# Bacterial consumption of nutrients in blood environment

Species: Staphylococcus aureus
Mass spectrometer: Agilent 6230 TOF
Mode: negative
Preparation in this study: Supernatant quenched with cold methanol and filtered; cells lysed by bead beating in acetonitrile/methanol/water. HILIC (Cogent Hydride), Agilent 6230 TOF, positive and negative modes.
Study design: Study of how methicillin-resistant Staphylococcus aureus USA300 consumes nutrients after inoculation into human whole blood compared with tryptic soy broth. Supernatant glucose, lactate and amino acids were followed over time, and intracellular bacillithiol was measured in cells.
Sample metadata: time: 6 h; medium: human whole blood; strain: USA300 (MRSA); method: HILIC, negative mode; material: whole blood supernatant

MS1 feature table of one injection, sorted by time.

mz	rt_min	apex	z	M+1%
786.690	9.17	9.2e3	-	-
1072.599	9.17	9.0e3	-	-
1006.616	9.17	8.4e3	-	-
938.633	9.17	7.6e3	-	-
769.707	9.17	7.1e3	-	-
1156.559	9.17	6.4e3	-	-
1088.576	9.17	6.2e3	1	59
296.881	9.19	3.4e4	-	-
854.668	9.19	1.0e4	-	-
760.691	9.19	6.6e3	-	-
186.915	9.19	6.6e3	-	-
207.086	9.19	6.0e3	-	-
302.003	9.21	1.2e4	-	-
922.652	9.21	1.0e4	-	-
350.894	9.21	9.2e3	-	-
674.718	9.21	7.5e3	-	-
828.674	9.21	7.2e3	-	-
768.701	9.22	2.0e4	-	-
616.752	9.22	1.9e4	-	-
464.804	9.22	1.4e4	-	-
1004.613	9.22	9.2e3	-	-
868.643	9.22	7.3e3	-	-
826.665	9.22	7.3e3	-	-
632.729	9.22	7.3e3	-	-
522.765	9.22	6.1e3	-	-
669.772	9.22	6.0e3	-	-
600.778	9.24	2.8e4	-	-
532.791	9.24	2.6e4	-	-
684.739	9.24	2.5e4	-	-
686.742	9.24	1.3e4	-	-
602.778	9.24	1.3e4	-	-
784.678	9.24	1.1e4	-	-
282.906	9.24	1.1e4	-	-
936.626	9.24	1.0e4	-	-
988.637	9.24	9.9e3	-	-
702.724	9.24	9.7e3	-	-
548.766	9.24	9.2e3	-	-
382.842	9.24	8.6e3	-	-
921.656	9.24	7.0e3	-	-
606.730	9.24	6.0e3	-	-
